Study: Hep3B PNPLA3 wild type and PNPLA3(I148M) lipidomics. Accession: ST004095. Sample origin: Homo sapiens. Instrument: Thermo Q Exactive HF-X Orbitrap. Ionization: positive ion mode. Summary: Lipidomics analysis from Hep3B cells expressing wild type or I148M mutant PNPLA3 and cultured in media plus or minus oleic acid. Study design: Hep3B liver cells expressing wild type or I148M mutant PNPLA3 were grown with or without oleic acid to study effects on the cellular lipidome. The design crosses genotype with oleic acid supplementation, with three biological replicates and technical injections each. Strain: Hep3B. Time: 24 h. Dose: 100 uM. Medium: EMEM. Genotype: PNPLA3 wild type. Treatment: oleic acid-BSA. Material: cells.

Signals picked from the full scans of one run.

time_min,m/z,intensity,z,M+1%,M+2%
15.53,707.6057,1.8e6,-,-,-
15.53,634.6130,1.1e6,1,47,-
15.53,806.6058,1.1e6,1,44,-
15.54,578.5871,4.1e6,1,44,10
15.54,892.6510,1.2e6,1,54,-
15.54,600.5692,9.4e5,1,37,-
15.54,622.6273,5.7e5,1,53,-
15.54,798.6368,5.3e5,-,-,-
15.56,352.2455,7.8e5,-,-,-
15.56,747.6773,6.2e5,-,-,-
15.57,594.5818,5.5e6,1,43,10
15.57,576.5712,5.5e6,1,41,-
15.57,616.5637,4.3e6,1,40,10
15.57,933.2698,2.1e6,1,85,75
15.57,638.6186,1.2e6,1,36,-
15.57,1028.9182,1.1e6,1,43,15
15.57,725.6871,8.5e5,1,53,-
15.57,759.6734,7.7e5,-,-,-
15.57,760.6919,5.5e5,-,-,-
15.59,271.1514,1.1e6,-,-,-
15.59,632.5347,6.9e5,1,37,-
15.59,217.1045,6.0e5,-,-,-
15.60,647.4588,1.2e6,1,52,-
15.60,631.5272,8.7e5,-,-,-
15.60,1006.8599,7.9e5,-,-,-
15.62,730.6845,6.8e5,-,-,-
15.63,1148.8023,5.7e5,1,62,-
15.63,1289.1320,5.3e5,1,74,-
15.65,664.5873,2.4e6,-,-,-
15.65,874.6307,2.2e6,1,58,18
15.65,713.6651,1.6e6,-,-,-
15.65,771.6376,1.3e6,-,-,-
15.65,691.6094,1.0e6,1,63,-
15.65,652.6226,8.0e5,-,-,-
15.65,1054.7071,6.1e5,-,-,-
15.66,669.6289,5.1e6,1,56,16
15.66,684.5688,4.2e6,1,42,12
15.66,686.6559,4.0e6,1,50,14
15.66,972.7338,2.8e6,1,67,25
15.66,610.5911,1.6e6,1,62,26
15.66,262.2527,6.6e5,-,-,-
15.66,994.7175,5.8e5,1,53,-
15.68,1314.2009,5.0e6,1,89,-
15.68,848.6525,4.4e6,-,-,-
15.68,649.6603,1.9e6,1,45,-
15.68,1292.2192,1.0e6,1,95,32
15.68,704.6637,5.4e5,-,-,-
15.69,822.6354,2.0e6,1,45,-
15.69,729.6891,7.8e5,-,-,-
15.69,214.4218,7.5e5,-,-,-
15.69,1262.1689,5.5e5,1,96,-
15.71,832.6618,6.1e6,1,57,15
15.71,792.6706,4.8e6,1,53,13
15.71,617.5669,1.2e6,-,-,-
15.71,672.5253,9.7e5,-,-,-
15.72,594.5814,5.0e6,1,40,-
15.72,576.5708,4.7e6,1,43,-
15.72,748.6209,4.2e6,1,54,12
15.72,849.6561,2.6e6,-,-,-
15.72,1481.2730,1.6e6,1,78,48
15.72,814.6190,1.6e6,-,-,-
15.72,821.5277,1.1e6,-,-,-
15.72,971.6401,1.0e6,-,-,-
15.72,795.6731,9.1e5,-,-,-
15.72,1646.3387,7.2e5,-,-,-
15.72,809.5856,5.9e5,-,-,-
15.74,903.6529,1.6e6,-,-,-
15.74,833.1596,1.1e6,-,-,-
15.74,821.6496,9.6e5,-,-,-
15.74,203.4172,9.3e5,-,-,-
15.74,426.3188,8.7e5,-,-,-
15.74,820.6942,8.6e5,-,-,-
15.74,898.6403,6.9e5,-,-,-
15.74,917.6817,6.3e5,-,-,-
15.74,1429.2412,5.5e5,-,-,-
15.75,1626.3625,1.9e6,1,99,54
15.77,857.7195,1.0e6,1,56,-
15.77,1648.3457,1.0e6,1,92,56
15.77,853.6423,9.0e5,-,-,-
15.77,813.2594,8.2e5,1,56,-
15.77,1242.0051,7.5e5,2,164,-
15.77,203.4231,5.7e5,-,-,-
15.78,813.5928,3.1e6,1,43,-
15.78,813.7548,2.8e6,1,58,-
15.78,916.6766,9.9e5,-,-,-
15.78,972.6430,5.7e5,-,-,-
15.80,774.6375,2.0e6,1,53,17
15.80,838.6743,1.7e6,-,-,-
15.80,836.1688,1.1e6,-,-,-
15.80,897.6346,1.0e6,-,-,-
15.80,214.4182,8.7e5,-,-,-
15.80,904.6576,8.4e5,-,-,-
15.80,813.5421,8.3e5,-,-,-
15.80,784.5829,7.1e5,-,-,-
15.80,813.8510,6.0e5,-,-,-
15.80,813.2723,5.8e5,-,-,-
15.81,939.8467,1.4e6,1,55,30
15.81,819.6929,1.2e6,-,-,-
15.81,796.5836,1.0e6,1,47,-
15.81,1587.2787,6.6e5,1,114,47
15.81,1613.2919,6.4e5,1,136,79
15.83,820.5117,2.0e6,-,-,-
15.83,659.5965,1.3e6,1,38,-
15.83,633.5801,1.1e6,1,51,-
15.83,807.9317,1.1e6,-,-,-
15.83,446.8324,8.7e5,2,48,-
15.83,1444.2034,6.7e5,1,88,-
15.83,825.1729,5.3e5,-,-,-
15.84,822.5964,1.0e6,1,51,-
15.84,426.8208,6.4e5,-,-,-
15.86,646.6127,4.2e6,-,-,-
15.86,668.5915,2.8e6,-,-,-
15.86,806.9384,1.6e6,-,-,-
15.86,1455.2546,8.6e5,1,91,50
15.86,796.6771,5.4e5,-,-,-
15.87,1122.7866,6.0e6,1,65,24
15.87,848.6130,2.2e6,1,47,-
15.87,658.5511,1.7e6,1,58,-
15.87,652.5876,1.6e6,1,54,-
15.87,685.5162,1.4e6,1,43,-
15.87,657.5432,1.4e6,-,-,-
15.87,644.4943,1.2e6,-,-,-
15.87,748.5841,1.2e6,1,40,-
15.87,1139.8113,9.3e5,1,60,38
15.87,647.5600,9.3e5,1,36,-
15.87,1144.7694,7.9e5,1,77,-
15.87,1277.1318,7.6e5,-,-,-
15.87,783.5707,7.2e5,-,-,-
15.87,1355.8794,6.8e5,-,-,-
15.87,1470.2172,5.8e5,1,88,-
15.87,673.5203,5.7e5,-,-,-
15.87,1365.8978,5.4e5,-,-,-
15.87,363.2889,5.4e5,-,-,-
15.87,262.2528,5.4e5,-,-,-
15.89,664.5871,4.0e6,-,-,-
15.89,766.6548,3.3e6,1,44,-
15.89,664.6347,2.9e6,-,-,-
15.89,669.5427,2.7e6,1,51,13
15.89,690.6026,2.5e6,1,60,-
15.89,626.5713,1.4e6,1,37,-
15.89,584.5758,7.2e5,-,-,-
15.89,1251.1156,5.4e5,1,93,-
15.90,806.6479,3.5e6,1,50,13
15.90,872.6403,1.7e6,1,57,21
15.90,695.5583,1.4e6,1,69,-
15.90,711.5320,7.1e5,-,-,-
15.90,647.5007,6.7e5,-,-,-
15.90,1154.8130,5.7e5,-,-,-
15.92,631.5268,1.9e6,1,43,-
15.92,339.2890,8.5e5,-,-,-
15.92,1178.8124,6.1e5,1,86,-
15.92,327.2890,6.1e5,-,-,-
15.93,737.5470,1.3e6,1,55,-
15.93,703.5401,6.2e5,-,-,-
15.95,716.6180,6.1e6,1,52,10
15.95,721.5736,3.2e6,1,45,-
15.98,824.6516,4.1e6,-,-,-
15.98,838.6292,2.3e6,1,59,-
15.98,826.6642,5.4e5,-,-,-
15.99,790.6774,3.4e6,1,15,-
15.99,844.6690,3.2e6,-,-,-
15.99,840.7025,2.5e6,-,-,-
15.99,864.6455,1.7e6,-,-,-
15.99,787.7536,8.4e5,1,49,-
16.01,876.6459,8.7e5,-,-,-
16.01,787.7368,6.4e5,-,-,-
16.02,877.6438,7.8e5,1,59,-
16.04,825.6561,2.0e6,-,-,-
16.04,865.6487,9.3e5,-,-,-
16.04,841.7059,8.1e5,-,-,-
16.05,839.6996,4.3e6,-,-,-
16.05,666.6371,7.0e5,1,61,-
16.05,792.6367,5.8e5,-,-,-
16.08,820.6028,5.9e5,-,-,-
16.09,850.6684,2.6e6,1,52,16
16.11,790.6306,5.6e6,1,48,-
16.11,526.4311,1.9e6,-,-,-
16.11,847.6261,8.9e5,-,-,-
16.11,845.6716,7.0e5,-,-,-
16.13,593.5976,4.5e6,1,43,-
16.13,1339.8820,4.0e6,1,73,29
16.13,678.6504,2.3e6,1,50,12
16.13,1356.9088,2.3e6,1,85,38
16.13,892.6787,2.3e6,1,58,-
16.13,1361.8637,1.5e6,1,80,33
16.13,868.6782,1.2e6,1,64,23
16.13,672.5686,1.2e6,1,49,-
16.13,615.5797,1.1e6,-,-,-
16.17,1152.7978,2.5e6,1,66,26
16.17,810.6828,2.4e6,1,65,22
16.17,832.6636,1.8e6,1,51,-
16.17,986.8849,6.6e5,-,-,-
16.19,598.5921,7.3e5,1,40,-
16.19,269.2262,6.9e5,-,-,-
16.19,716.6211,6.7e5,-,-,-
16.19,721.5756,5.4e5,1,42,-
16.20,690.6028,1.1e6,1,61,23
16.21,1162.8186,1.5e6,1,69,26
16.21,695.5583,1.2e6,1,47,-
16.23,742.6343,9.3e5,1,76,-
